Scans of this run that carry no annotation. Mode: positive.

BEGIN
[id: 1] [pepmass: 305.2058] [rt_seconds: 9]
n,ProductMz,norm. int.
1,134.9602,10
2,166.9502,11
3,178.9537,46
4,180.9466,15
5,184.9613,17
6,190.9882,19
7,192.9886,13
8,194.9473,27
9,195.9453,20
10,196.9460,17
11,210.9984,17
12,212.9565,38
13,213.9587,23
14,214.9537,44
15,219.9815,11
16,220.9841,20
17,222.9410,34
18,223.9422,24
19,224.9405,14
20,230.9665,43
21,231.9686,10
22,232.9680,25
23,240.9526,50
24,242.9486,16
25,243.9485,11
26,248.9786,100
27,249.9808,31
28,250.9798,50
29,258.9623,50
30,259.9624,17
31,260.9606,18
32,261.9619,10
33,266.9904,11
34,270.9500,10
35,276.9741,32
36,277.9732,11
END

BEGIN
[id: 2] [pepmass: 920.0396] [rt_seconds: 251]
n,ProductMz,norm. int.
1,235.1288,81
2,255.1151,47
3,269.2151,47
4,285.1156,42
5,337.1220,45
6,401.1698,41
7,426.6870,54
8,463.2064,44
9,486.7425,44
10,500.3487,100
11,524.7441,42
12,527.3566,38
13,529.1659,46
14,548.9234,39
15,553.7217,47
16,559.7254,50
17,567.6307,44
18,608.6165,44
19,628.5656,36
20,677.0006,40
21,677.3420,38
22,677.9682,37
23,687.2180,36
24,688.9388,35
25,704.3116,37
26,724.5338,35
27,729.7495,37
28,735.0917,48
29,745.3352,39
30,790.9657,48
31,812.4269,34
32,832.5858,46
33,870.5157,43
34,876.5026,45
35,903.4375,46
36,912.6324,43
END

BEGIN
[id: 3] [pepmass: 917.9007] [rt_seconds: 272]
n,ProductMz,norm. int.
1,136.0705,53
2,159.0393,59
3,168.0378,60
4,207.1053,51
5,237.1513,58
6,265.2087,82
7,266.1743,62
8,299.0442,71
9,311.1549,74
10,338.1086,55
11,369.2733,69
12,481.3460,67
13,532.9366,59
14,562.7023,60
15,584.0118,51
16,600.6886,60
17,626.7983,58
18,638.9102,49
19,639.6893,53
20,666.5371,51
21,666.6654,60
22,668.4990,51
23,696.6573,59
24,702.7991,55
25,738.6324,51
26,747.3889,85
27,760.7903,60
28,785.7701,47
29,790.8436,55
30,794.7169,67
31,824.9183,45
32,834.3831,47
33,841.0801,45
34,845.9011,84
35,867.0246,47
36,915.3980,100
END

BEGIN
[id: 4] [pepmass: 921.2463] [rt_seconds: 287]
n,ProductMz,norm. int.
1,123.0459,68
2,153.0893,51
3,209.0783,51
4,214.1155,65
5,219.0715,58
6,259.1287,65
7,278.0609,53
8,278.1670,56
9,280.1931,77
10,379.9810,61
11,403.7586,63
12,406.9243,52
13,435.2009,65
14,473.7614,68
15,508.0492,42
16,531.0753,58
17,533.0332,48
18,546.9326,57
19,625.1522,51
20,673.1485,44
21,677.7001,44
22,680.0360,58
23,722.6312,62
24,753.3628,47
25,756.6620,56
26,788.4530,51
27,801.4055,65
28,846.9713,44
29,859.6011,70
30,861.3330,48
31,866.8024,65
32,883.2496,42
33,907.3746,86
34,909.2978,44
35,917.7394,71
36,918.4201,100
END

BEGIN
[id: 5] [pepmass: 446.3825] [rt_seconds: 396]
n,ProductMz,norm. int.
1,124.9939,12
2,151.0032,8
3,163.1112,10
4,170.0770,14
5,177.0113,7
6,190.1451,15
7,204.0952,9
8,225.0312,12
9,236.1512,12
10,248.8045,8
11,250.8059,11
12,290.7998,9
13,300.8481,15
14,301.9767,8
15,308.7539,10
16,347.1862,9
17,358.1576,12
18,359.2043,8
19,361.1094,9
20,374.7136,9
21,402.1740,10
22,420.2036,7
23,437.4303,7
24,446.3798,100
END

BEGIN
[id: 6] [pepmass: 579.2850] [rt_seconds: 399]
n,ProductMz,norm. int.
1,149.0212,13
2,149.1450,10
3,150.9518,10
4,151.9916,13
5,161.0989,14
6,165.0898,9
7,169.0338,10
8,171.0063,9
9,189.1102,12
10,208.0760,10
11,225.7443,11
12,230.0718,12
13,230.9984,9
14,245.0776,8
15,260.8484,13
16,264.8686,11
17,267.1088,9
18,301.1409,100
19,302.1440,47
20,303.1520,17
21,306.6824,9
22,319.1459,10
23,347.1415,11
24,351.2425,8
25,353.1787,8
26,395.2947,11
27,407.9229,9
28,420.5090,8
29,422.6764,8
30,438.2162,12
31,449.2313,15
32,465.2665,10
33,469.1853,10
34,482.2705,14
35,518.2433,8
36,523.2814,10
END

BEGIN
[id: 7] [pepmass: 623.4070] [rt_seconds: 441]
n,ProductMz,norm. int.
1,131.0850,4
2,133.1025,5
3,145.0992,4
4,163.9222,4
5,201.1609,4
6,203.0997,4
7,248.1467,5
8,257.1198,4
9,259.1245,6
10,260.1312,5
11,261.1389,4
12,262.1422,5
13,283.2661,4
14,284.1668,5
15,284.2272,5
16,284.8173,5
17,295.1679,11
18,312.1655,11
19,321.1898,4
20,377.2048,4
21,481.2695,8
22,482.3105,4
23,484.3339,4
24,499.3182,4
25,513.3366,4
26,531.3438,4
27,535.2338,4
28,549.3331,5
29,550.3373,9
30,587.3796,10
31,593.3846,6
32,605.3932,16
33,606.4011,5
34,607.4122,4
35,621.3110,5
36,623.4079,100
END

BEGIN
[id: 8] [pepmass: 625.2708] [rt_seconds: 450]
n,ProductMz,norm. int.
1,109.0633,15
2,168.0350,16
3,177.0006,13
4,224.0600,15
5,236.0442,13
6,297.1665,13
7,385.3656,14
8,434.2180,15
9,479.2098,17
10,484.4734,13
11,489.0214,14
12,499.6553,14
13,508.4922,13
14,517.2166,100
15,518.2283,42
16,519.2252,27
17,521.2482,15
18,531.3697,13
19,544.1924,14
20,549.2447,58
21,552.2746,72
22,553.2785,25
23,554.2809,18
24,563.2536,15
25,565.2842,30
26,566.2752,15
27,581.2720,20
28,593.2341,39
29,593.7120,14
30,594.2509,34
31,600.5662,15
32,602.1359,15
33,607.2508,16
34,620.7505,13
35,623.2871,16
36,623.4050,34
END

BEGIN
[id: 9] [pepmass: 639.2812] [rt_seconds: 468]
n,ProductMz,norm. int.
1,188.0892,12
2,262.2479,22
3,368.1849,14
4,407.2261,13
5,416.1935,18
6,421.2365,11
7,422.2460,14
8,444.2238,11
9,451.2127,14
10,466.2261,25
11,479.2314,14
12,480.2510,13
13,482.2585,11
14,492.2047,10
15,500.4829,15
16,503.2457,18
17,504.2564,11
18,507.2689,15
19,508.2354,12
20,508.2798,36
21,535.2685,37
22,536.2762,21
23,538.2464,10
24,563.2603,44
25,564.2632,17
26,565.3360,10
27,566.2888,37
28,567.2955,100
29,568.3049,44
30,569.3016,15
31,579.2576,12
32,580.2706,16
33,582.2543,11
34,595.2953,31
35,596.2863,21
36,639.2748,24
END

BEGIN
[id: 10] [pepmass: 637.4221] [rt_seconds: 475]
n,ProductMz,norm. int.
1,147.0571,2
2,159.1192,2
3,175.1014,4
4,198.1522,2
5,198.8636,3
6,226.1416,3
7,256.8165,2
8,259.1281,3
9,295.1655,10
10,296.1683,3
11,309.1623,3
12,321.1214,2
13,365.2061,3
14,380.2244,2
15,397.2255,3
16,399.2209,3
17,424.6874,2
18,468.2898,3
19,504.2600,3
20,530.6664,2
21,531.2207,3
22,536.2679,3
23,537.1890,3
24,540.4561,3
25,545.3609,5
26,546.3566,7
27,559.2339,14
28,560.2445,5
29,581.3715,3
30,587.2175,5
31,619.2490,5
32,619.4100,3
33,620.2698,2
34,621.2611,3
35,627.5389,3
36,637.4220,100
END

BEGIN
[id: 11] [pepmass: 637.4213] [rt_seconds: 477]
n,ProductMz,norm. int.
1,100.0364,12
2,147.0453,9
3,196.1345,9
4,262.2483,8
5,265.0824,12
6,266.0932,9
7,271.1341,8
8,278.9100,9
9,280.8422,9
10,310.1738,7
11,316.7695,7
12,411.2827,9
13,421.2109,8
14,449.3010,10
15,458.4572,11
16,473.1945,8
17,501.4792,8
18,502.2407,9
19,527.2019,11
20,528.3481,11
21,533.3634,9
22,545.3501,13
23,549.2173,9
24,556.3167,9
25,557.3581,8
26,559.2296,14
27,560.2277,11
28,567.2998,8
29,581.1185,8
30,587.2204,8
31,609.2548,8
32,619.2587,10
33,620.2662,11
34,621.2612,9
35,621.4099,10
36,637.4247,100
END

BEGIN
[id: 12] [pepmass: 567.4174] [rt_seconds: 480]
n,ProductMz,norm. int.
1,81.0695,33
2,119.0876,40
3,131.0826,34
4,131.1121,34
5,144.0974,34
6,157.1569,32
7,159.1118,33
8,188.1055,31
9,195.1111,37
10,196.1398,36
11,196.8532,36
12,197.0373,34
13,197.1350,35
14,203.0966,36
15,205.0162,40
16,223.1503,31
17,296.8340,29
18,307.1942,29
19,378.1033,32
20,407.2285,42
21,435.2250,31
22,437.1947,48
23,449.2457,33
24,451.2113,34
25,463.2731,42
26,491.2370,29
27,493.2504,31
28,517.1955,30
29,517.2322,29
30,518.2161,30
31,518.2794,34
32,521.2487,29
33,539.1400,35
34,539.2644,82
35,539.3124,37
36,549.2437,100
END

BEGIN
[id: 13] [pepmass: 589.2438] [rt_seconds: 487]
n,ProductMz,norm. int.
1,122.9462,8
2,125.0980,6
3,134.0187,7
4,144.0709,9
5,164.0158,9
6,165.1021,10
7,200.1465,8
8,220.1724,6
9,231.1006,11
10,234.8875,11
11,250.1728,9
12,266.1734,7
13,271.1063,8
14,279.9359,8
15,290.1552,9
16,301.9620,7
17,330.8039,9
18,337.0993,7
19,372.7564,6
20,385.1782,7
21,388.6661,8
22,411.9024,10
23,422.9044,9
24,435.2822,7
25,446.2373,9
26,473.2232,8
27,477.0276,7
28,485.2288,10
29,487.7242,7
30,501.2150,7
31,529.2255,9
32,531.2932,10
33,541.2319,8
34,574.2127,6
35,582.6559,9
36,589.2448,100
END

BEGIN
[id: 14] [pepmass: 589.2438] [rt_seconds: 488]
n,ProductMz,norm. int.
1,121.0710,10
2,239.0923,7
3,240.9710,10
4,249.1520,9
5,272.8110,7
6,282.8337,6
7,293.1291,7
8,295.1372,8
9,302.8055,6
10,317.1436,10
11,339.1391,6
12,374.7241,6
13,384.1490,8
14,384.3048,7
15,400.2139,7
16,443.2274,8
17,471.2094,8
18,472.0737,6
19,472.2279,10
20,474.2964,9
21,485.2368,11
22,487.2119,7
23,499.2277,6
24,501.0860,6
25,514.2220,7
26,529.2205,25
27,530.2260,18
28,530.2858,8
29,531.2280,14
30,539.6653,7
31,547.2329,7
32,555.1997,7
33,562.0641,6
34,562.2715,7
35,568.0322,10
36,589.2439,100
END

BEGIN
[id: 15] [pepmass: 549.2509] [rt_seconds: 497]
n,ProductMz,norm. int.
1,124.0535,10
2,198.0267,12
3,198.8724,14
4,200.1500,9
5,206.0625,10
6,231.1197,13
7,253.1661,10
8,254.8298,11
9,286.8339,10
10,338.7963,14
11,346.0466,10
12,361.1022,10
13,365.7825,10
14,421.2402,9
15,436.0266,10
16,437.1998,10
17,445.1814,9
18,445.2275,12
19,445.9157,10
20,461.1771,9
21,462.2449,9
22,476.2199,24
23,477.2679,79
24,478.2690,13
25,479.2751,12
26,488.2223,10
27,500.4650,10
28,503.2436,47
29,504.2509,30
30,505.2590,41
31,506.2593,12
32,522.2264,10
33,531.2315,16
34,535.2753,12
35,538.2505,18
36,549.2487,100
END

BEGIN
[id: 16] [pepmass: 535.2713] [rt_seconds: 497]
n,ProductMz,norm. int.
1,123.0437,8
2,140.9036,6
3,147.0188,8
4,161.0412,7
5,220.9763,6
6,246.2246,8
7,253.1349,7
8,258.8088,6
9,282.2785,8
10,298.9859,6
11,376.9800,7
12,392.9944,6
13,393.2822,7
14,405.2059,6
15,420.2610,7
16,433.2061,6
17,434.2357,13
18,435.1968,8
19,435.2476,8
20,447.2184,8
21,448.2208,8
22,450.1740,6
23,461.2667,6
24,462.2492,6
25,463.2285,6
26,463.2732,7
27,477.2119,6
28,507.2751,17
29,508.2919,18
30,515.2414,10
31,517.2599,9
32,520.2355,6
33,526.5679,7
34,532.2808,6
35,533.2501,11
36,535.2718,100
END

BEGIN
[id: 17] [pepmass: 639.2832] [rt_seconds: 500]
n,ProductMz,norm. int.
1,123.1184,11
2,180.0657,9
3,249.1273,9
4,289.0528,9
5,319.2540,10
6,334.3063,9
7,357.1534,11
8,410.2103,11
9,439.1652,10
10,466.2278,13
11,479.2433,14
12,480.2483,20
13,481.2520,10
14,525.0762,9
15,535.9366,9
16,551.2647,17
17,552.2757,13
18,562.2062,13
19,563.2320,16
20,564.2328,13
21,565.2422,100
22,565.5436,9
23,566.2488,23
24,566.2855,22
25,567.2578,25
26,577.2447,11
27,578.2520,16
28,579.3010,31
29,580.2744,41
30,581.2621,14
31,582.3066,11
32,587.2106,10
33,605.2271,12
34,607.2471,21
35,610.2799,13
36,637.2638,43
END

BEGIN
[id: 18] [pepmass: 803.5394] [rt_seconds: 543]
n,ProductMz,norm. int.
1,58.9070,15
2,140.0690,11
3,147.0569,13
4,149.0234,14
5,157.1167,15
6,167.0312,11
7,182.0797,15
8,190.0569,10
9,196.8608,12
10,258.2549,12
11,277.0233,13
12,300.1650,13
13,301.1542,19
14,340.7774,13
15,341.7984,12
16,350.1659,16
17,359.0149,14
18,365.1161,15
19,385.8027,18
20,400.7141,13
21,413.2652,100
22,414.2678,43
23,421.1484,12
24,427.9435,15
25,429.7672,10
26,431.1819,10
27,482.3088,10
28,485.3915,13
29,502.2258,11
30,504.2682,13
31,537.8289,11
32,564.5930,16
33,590.6969,13
34,676.2855,12
35,769.6688,11
36,782.4555,13
END

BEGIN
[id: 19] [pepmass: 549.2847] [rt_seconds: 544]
n,ProductMz,norm. int.
1,109.1006,14
2,111.0779,15
3,119.0802,12
4,125.0960,16
5,127.8570,13
6,133.1025,14
7,134.9987,14
8,135.1140,14
9,145.1007,12
10,160.1288,14
11,161.0736,12
12,161.1291,13
13,165.0641,14
14,173.1326,13
15,175.1408,12
16,180.0656,13
17,185.7761,12
18,198.8698,12
19,201.1624,13
20,227.0812,12
21,251.1677,12
22,254.9784,14
23,256.8243,15
24,285.1791,13
25,371.1537,22
26,372.1584,13
27,429.2857,12
28,435.2538,22
29,447.2245,13
30,453.2190,14
31,473.2038,13
32,517.2693,20
33,521.3016,35
34,522.3113,13
35,547.2764,26
36,549.2874,100
END

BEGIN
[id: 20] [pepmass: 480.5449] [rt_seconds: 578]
n,ProductMz,norm. int.
1,85.0975,51
2,93.0679,50
3,95.0789,67
4,107.0836,56
5,123.0392,52
6,137.1300,52
7,190.0465,51
8,203.0543,58
9,203.1025,55
10,208.8885,56
11,225.0402,43
12,228.2278,50
13,228.2725,58
14,253.0494,55
15,254.0972,45
16,256.2663,100
17,264.9659,45
18,270.2797,62
19,270.3058,60
20,283.1490,52
21,284.3109,55
22,299.3021,50
23,300.0695,46
24,307.0518,61
25,313.3293,59
26,341.0979,58
27,417.8924,56
28,438.0669,66
29,438.4581,60
30,439.4702,61
31,442.3085,44
32,447.1211,56
33,449.2505,74
34,474.1010,45
35,476.9685,47
36,478.0545,59
END

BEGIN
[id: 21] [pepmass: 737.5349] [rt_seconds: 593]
n,ProductMz,norm. int.
1,149.0819,19
2,198.8554,19
3,254.8327,21
4,256.8197,37
5,258.8214,18
6,264.8492,18
7,269.3358,18
8,309.8248,26
9,314.7926,22
10,357.8742,21
11,359.8720,29
12,360.8281,39
13,362.8284,50
14,364.8262,36
15,365.7909,33
16,366.8224,33
17,367.8304,19
18,372.7381,23
19,399.1220,19
20,413.8119,20
21,415.8243,34
22,418.7853,26
23,432.6924,22
24,467.8786,19
25,468.8359,39
26,470.8256,26
27,471.7962,31
28,472.8280,44
29,473.7925,39
30,519.0040,18
31,521.8381,18
32,525.8650,21
33,619.5476,18
34,644.5952,18
35,720.0302,22
36,737.5386,100
END

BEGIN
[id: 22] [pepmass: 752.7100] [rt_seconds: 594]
n,ProductMz,norm. int.
1,51.0552,13
2,189.0965,15
3,196.8657,13
4,198.8805,13
5,209.0291,15
6,216.9226,13
7,254.8201,25
8,256.8240,27
9,258.8197,28
10,274.2483,17
11,298.0786,12
12,312.7752,14
13,361.0298,14
14,370.7417,14
15,372.7390,26
16,372.8109,12
17,374.7330,34
18,376.7283,20
19,381.7572,12
20,406.2863,14
21,425.7323,18
22,427.7336,12
23,428.6976,45
24,430.6996,67
25,430.7742,25
26,430.8195,16
27,431.7267,16
28,432.6928,100
29,433.7334,20
30,434.6916,38
31,483.7024,27
32,485.6942,13
33,486.6552,34
34,487.6947,27
35,488.6538,56
36,542.7014,12
END

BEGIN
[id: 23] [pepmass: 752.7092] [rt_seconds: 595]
n,ProductMz,norm. int.
1,186.9431,13
2,254.8230,15
3,256.8198,15
4,272.1257,14
5,274.8379,12
6,300.0002,13
7,350.8998,12
8,363.9592,16
9,372.7416,26
10,374.7338,26
11,374.8249,12
12,375.7645,13
13,381.1942,12
14,384.9098,14
15,406.9036,14
16,425.1689,13
17,427.7357,28
18,428.6952,26
19,429.7354,22
20,430.6969,42
21,431.7321,18
22,432.6965,100
23,432.7467,15
24,434.3132,13
25,434.6905,34
26,437.2055,12
27,439.7655,14
28,482.7376,14
29,485.6881,30
30,486.6648,21
31,487.6869,26
32,488.6570,40
33,489.8480,12
34,490.6518,27
35,510.1161,15
36,750.5106,12
END

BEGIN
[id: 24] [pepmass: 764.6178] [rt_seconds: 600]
n,ProductMz,norm. int.
1,89.0576,16
2,102.0644,15
3,140.0690,17
4,167.0441,17
5,256.8177,18
6,257.2337,17
7,258.2231,15
8,374.7263,18
9,401.7665,17
10,439.7315,15
11,444.8423,16
12,458.9583,20
13,461.7691,16
14,488.6511,18
15,492.6517,29
16,492.7415,16
17,494.7475,17
18,495.9022,16
19,499.8232,15
20,538.8854,15
21,546.6052,48
22,548.6089,35
23,549.6433,17
24,550.6078,100
25,552.6045,24
26,552.6449,23
27,553.7675,18
28,554.7222,17
29,574.5894,17
30,598.6472,20
31,603.6137,55
32,604.5749,55
33,606.5694,22
34,608.5742,31
35,624.7328,16
36,637.1108,15
END

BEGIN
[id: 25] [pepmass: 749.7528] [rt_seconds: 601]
n,ProductMz,norm. int.
1,138.9027,13
2,196.8626,15
3,198.8633,15
4,249.1398,17
5,254.8217,12
6,256.0684,16
7,256.8214,17
8,258.8096,15
9,279.1619,14
10,318.7675,22
11,331.7994,12
12,367.7845,13
13,371.7784,20
14,372.7368,41
15,374.7335,85
16,376.7290,31
17,378.7234,13
18,401.3965,13
19,416.1218,14
20,424.7771,13
21,425.7404,30
22,427.7343,67
23,428.7031,34
24,429.7315,12
25,430.6933,71
26,431.8143,12
27,432.6952,100
28,434.0396,14
29,434.6974,24
30,434.7439,12
31,480.7409,28
32,482.7320,29
33,483.7020,30
34,486.6542,14
35,597.4519,12
36,697.6112,12
END

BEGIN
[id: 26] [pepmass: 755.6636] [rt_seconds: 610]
n,ProductMz,norm. int.
1,88.0420,17
2,147.0090,14
3,196.8616,15
4,198.8632,14
5,245.1275,14
6,246.9047,15
7,254.8257,28
8,256.8217,21
9,316.7743,16
10,335.7511,14
11,361.2075,19
12,370.7426,18
13,372.7414,30
14,374.7324,22
15,383.7657,23
16,415.0320,14
17,425.7498,15
18,428.7012,29
19,429.7335,26
20,430.6940,86
21,431.8684,15
22,432.6900,92
23,434.6905,42
24,436.6874,25
25,438.6776,14
26,452.8810,15
27,484.7447,15
28,485.6971,24
29,486.6588,26
30,487.6909,24
31,488.6570,100
32,490.6544,92
33,492.4960,15
34,492.6534,46
35,544.6153,23
36,546.6092,21
END

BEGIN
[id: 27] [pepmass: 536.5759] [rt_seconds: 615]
n,ProductMz,norm. int.
1,80.9478,15
2,110.0661,10
3,121.1061,12
4,124.9359,7
5,127.1543,12
6,138.0554,9
7,140.8956,9
8,147.0112,7
9,168.0414,8
10,176.0574,7
11,177.0797,12
12,197.0734,10
13,209.1323,11
14,237.1201,9
15,243.8403,8
16,253.1627,7
17,254.2392,11
18,265.1336,8
19,268.2989,7
20,277.1791,8
21,282.2796,36
22,282.3068,11
23,283.2798,13
24,284.2932,8
25,299.3095,10
26,306.1078,10
27,337.1179,10
28,352.3606,9
29,355.3859,8
30,363.1174,11
31,406.7415,8
32,423.2809,10
33,473.8856,9
34,475.3363,8
35,534.5605,10
36,536.5790,100
END

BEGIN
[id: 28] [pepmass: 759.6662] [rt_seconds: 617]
n,ProductMz,norm. int.
1,209.0695,9
2,254.8191,31
3,256.8220,31
4,258.8195,15
5,261.0810,14
6,279.9069,11
7,312.7888,12
8,314.7774,29
9,327.1489,11
10,330.8953,10
11,349.2673,10
12,359.8723,11
13,370.7432,15
14,374.7387,25
15,382.9393,10
16,383.7610,19
17,410.8876,9
18,415.9602,9
19,428.6990,16
20,430.6931,29
21,432.6976,56
22,434.6908,12
23,481.3285,9
24,486.6778,18
25,488.6534,41
26,488.6985,10
27,490.6547,100
28,491.6787,10
29,492.6501,39
30,494.7134,9
31,496.7018,10
32,545.6574,15
33,546.6187,55
34,548.6109,41
35,550.6096,29
36,551.0824,11
END

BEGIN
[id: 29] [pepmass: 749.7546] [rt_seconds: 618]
n,ProductMz,norm. int.
1,167.0264,13
2,170.0277,14
3,196.8687,16
4,254.8253,18
5,256.8260,19
6,258.8169,26
7,296.2043,13
8,314.7825,19
9,316.7765,32
10,318.7784,19
11,338.8434,15
12,364.8283,13
13,370.7415,41
14,371.2160,13
15,371.7745,34
16,372.7360,54
17,374.7350,100
18,376.7318,76
19,378.7203,20
20,422.4517,14
21,424.7731,23
22,425.7416,23
23,427.7382,58
24,428.7002,47
25,429.7350,58
26,430.6945,98
27,432.6964,43
28,434.6910,33
29,478.7450,24
30,480.7361,19
31,483.7058,37
32,485.6950,13
33,486.6533,48
34,487.6866,29
35,488.6508,28
36,508.8015,15
END

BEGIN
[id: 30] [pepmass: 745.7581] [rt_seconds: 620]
n,ProductMz,norm. int.
1,117.0904,10
2,198.8670,13
3,199.1212,11
4,227.1257,11
5,254.0456,10
6,254.8295,19
7,256.8230,32
8,312.7794,13
9,314.7770,37
10,316.7753,15
11,317.0975,10
12,318.7743,22
13,334.0331,11
14,341.1848,11
15,357.1151,10
16,362.8354,10
17,367.7811,29
18,369.7779,57
19,370.7384,24
20,371.7741,37
21,372.7345,82
22,374.7324,100
23,376.7309,25
24,420.7906,26
25,423.7426,10
26,424.7787,24
27,425.7409,49
28,427.7354,27
29,428.7023,31
30,430.6935,43
31,432.6957,15
32,475.7829,10
33,478.7408,25
34,480.7464,20
35,482.7337,16
36,648.5664,14
END

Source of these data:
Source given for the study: Porites
MS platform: maXis
Method: maXis QTOF
Data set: Coral Interface Metabolomics
Accession: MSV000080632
